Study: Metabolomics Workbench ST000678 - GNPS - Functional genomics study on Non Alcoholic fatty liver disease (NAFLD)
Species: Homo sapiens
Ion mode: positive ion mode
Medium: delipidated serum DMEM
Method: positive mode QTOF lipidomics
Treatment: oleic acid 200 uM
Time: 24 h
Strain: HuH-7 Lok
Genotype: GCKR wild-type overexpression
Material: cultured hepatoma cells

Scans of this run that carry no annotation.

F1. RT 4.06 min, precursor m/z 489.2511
Peak m/z;rel_int
99.094;0.03
160.991;0.13
204.981;0.22
265.001;0.02
273.115;0.07
317.105;0.55
335.120;0.07
377.128;0.14
489.251;1.00

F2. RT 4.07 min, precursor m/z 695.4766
Peak m/z;rel_int
219.174;0.87
460.276;0.04
579.535;0.06
580.544;0.43
622.392;0.09
678.448;0.43
678.514;0.06
693.273;0.05
695.480;1.00

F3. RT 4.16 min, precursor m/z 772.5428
Peak m/z;rel_int
184.073;0.10
713.466;0.01
754.539;0.24
755.588;0.02
772.549;1.00

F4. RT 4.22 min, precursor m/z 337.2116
Peak m/z;rel_int
59.063;1.00
279.092;0.05
337.215;0.55

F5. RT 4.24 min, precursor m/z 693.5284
Peak m/z;rel_int
59.052;0.02
117.090;0.01
173.152;0.05
175.130;0.02
231.196;0.02
233.176;0.01
289.237;0.02
301.139;0.06
302.143;0.06
303.150;0.04
327.764;0.01
347.288;0.01
405.322;0.01
413.266;0.10
414.271;0.19
415.272;0.15
538.429;0.01
685.011;0.06
693.530;1.00

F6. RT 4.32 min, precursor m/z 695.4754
Peak m/z;rel_int
219.173;0.44
580.536;0.12
678.452;0.02
695.476;1.00

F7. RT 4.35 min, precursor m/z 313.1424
Peak m/z;rel_int
91.055;0.75
128.073;0.04
149.023;1.00
205.086;0.34
239.073;0.09
313.142;0.58

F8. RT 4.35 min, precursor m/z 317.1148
Peak m/z;rel_int
88.115;0.01
98.976;0.01
121.101;0.01
196.944;0.01
197.110;0.03
233.139;0.01
256.967;0.11
258.249;0.01
272.857;0.01
281.240;0.01
298.907;0.02
300.146;0.01
300.224;0.01
300.284;0.01
317.114;1.00

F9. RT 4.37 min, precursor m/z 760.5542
Peak m/z;rel_int
125.003;0.01
184.073;0.12
185.078;0.01
311.255;0.01
335.261;0.01
370.318;0.01
601.484;0.03
618.496;0.01
619.495;0.01
742.538;0.15
760.557;1.00

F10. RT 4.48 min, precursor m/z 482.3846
Peak m/z;rel_int
59.062;0.02
88.115;0.02
133.064;0.16
177.090;0.58
283.156;0.24
422.296;0.06
441.296;0.53
465.369;0.13
482.385;1.00

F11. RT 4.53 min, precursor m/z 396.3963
Peak m/z;rel_int
59.062;1.00
379.324;0.12
396.393;0.92

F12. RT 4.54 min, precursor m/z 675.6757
Peak m/z;rel_int
184.073;0.36
185.079;0.12
285.166;0.11
303.311;0.05
338.343;1.00
397.290;0.17

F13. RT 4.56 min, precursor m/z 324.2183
Peak m/z;rel_int
59.070;0.02
86.102;0.04
88.115;0.03
149.022;0.49
181.072;0.03
205.076;0.04
205.087;0.24
223.103;0.08
242.244;0.06
279.159;0.52
289.173;0.05
289.185;0.06
306.250;0.05
324.217;1.00

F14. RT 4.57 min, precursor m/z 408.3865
Peak m/z;rel_int
149.022;1.00
167.034;0.16
261.148;0.04
279.160;0.09
391.284;0.80
408.385;0.28

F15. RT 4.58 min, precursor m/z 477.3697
Peak m/z;rel_int
59.062;0.29
215.143;0.07
223.051;0.14
243.173;0.05
271.205;0.12
279.110;0.16
305.034;0.15
335.175;0.44
361.096;0.25
417.162;1.00
477.366;0.87

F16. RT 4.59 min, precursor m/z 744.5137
Peak m/z;rel_int
184.072;0.11
310.247;0.01
494.338;0.01
585.473;0.03
585.495;0.02
603.509;0.04
603.545;0.02
685.443;0.02
726.499;0.01
726.538;0.01
744.515;1.00

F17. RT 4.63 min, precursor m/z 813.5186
Peak m/z;rel_int
184.072;0.02
206.149;0.01
219.171;0.03
219.185;0.02
248.160;0.01
311.253;0.01
312.265;0.01
313.257;0.01
377.182;0.16
385.269;0.01
539.285;0.04
595.353;0.13
628.541;0.02
757.426;0.01
757.469;0.03
796.514;0.02
813.520;1.00

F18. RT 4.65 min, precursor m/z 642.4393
Peak m/z;rel_int
119.086;0.08
282.125;0.06
338.186;0.06
369.243;0.04
385.293;0.07
487.348;0.07
491.344;0.06
505.355;0.17
512.202;0.08
513.189;0.12
513.208;0.08
568.263;0.05
569.248;0.08
582.290;0.04
621.310;0.11
624.329;0.06
625.326;1.00
625.409;0.46

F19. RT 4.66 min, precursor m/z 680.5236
Peak m/z;rel_int
59.063;0.43
60.065;0.05
184.072;0.51
509.186;0.08
565.246;0.06
621.307;0.50
622.311;0.03
678.201;0.03
680.523;1.00

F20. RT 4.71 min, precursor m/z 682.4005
Peak m/z;rel_int
454.127;0.04
509.186;0.10
510.190;0.20
565.246;0.06
566.252;0.22
621.311;0.16
622.314;1.00

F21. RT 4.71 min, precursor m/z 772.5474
Peak m/z;rel_int
184.072;0.11
589.474;0.02
621.312;0.01
713.477;0.02
754.534;0.17
772.551;1.00

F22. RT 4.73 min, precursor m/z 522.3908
Peak m/z;rel_int
184.080;0.01
323.245;0.01
350.380;0.21
368.391;0.11
448.343;0.02
448.360;0.04
479.347;0.01
504.378;0.14
520.701;0.01
522.393;1.00

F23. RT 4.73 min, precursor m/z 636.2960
Peak m/z;rel_int
124.997;0.10
184.073;0.45
337.147;0.21
495.439;1.00
619.276;0.17
619.300;0.14
621.309;0.34
621.327;0.17

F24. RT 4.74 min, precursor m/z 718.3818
Peak m/z;rel_int
97.076;0.58
98.073;0.21
98.082;0.03
137.066;0.04
184.067;0.28
184.078;0.16
311.179;0.06
311.257;0.18
311.272;0.03
320.205;0.09
321.204;0.24
380.249;0.03
452.299;0.07
504.338;0.23
505.326;0.34
577.490;0.24
577.514;0.16
603.521;0.22
603.547;0.23
621.309;0.40
658.462;0.17
718.372;1.00

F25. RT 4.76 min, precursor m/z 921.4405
Peak m/z;rel_int
301.142;0.16
643.294;1.00
921.446;0.69

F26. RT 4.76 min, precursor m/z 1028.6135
Peak m/z;rel_int
509.186;0.05
565.250;0.08
621.312;1.00
638.338;0.41
1028.606;0.23

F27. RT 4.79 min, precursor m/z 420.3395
Peak m/z;rel_int
57.072;0.14
71.087;0.34
72.091;0.09
85.102;0.26
86.105;0.08
127.148;0.30
128.152;0.15
149.023;1.00
150.027;0.46
167.035;0.04
275.164;0.23
276.168;0.41
293.178;0.10
294.180;0.19
325.043;0.06
367.337;0.17
385.349;0.26
403.375;0.24

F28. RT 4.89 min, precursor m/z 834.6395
Peak m/z;rel_int
184.074;0.13
219.174;0.08
233.151;0.04
581.339;0.09
776.577;1.00
799.503;0.05
816.540;0.06
817.518;0.20
834.644;0.63

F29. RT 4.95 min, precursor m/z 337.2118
Peak m/z;rel_int
59.063;1.00
279.094;0.04
337.214;0.58

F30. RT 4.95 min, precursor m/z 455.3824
Peak m/z;rel_int
59.064;0.13
302.142;0.05
354.375;0.06
413.264;0.11
414.270;1.00
438.438;0.08
438.459;0.05
455.387;0.39
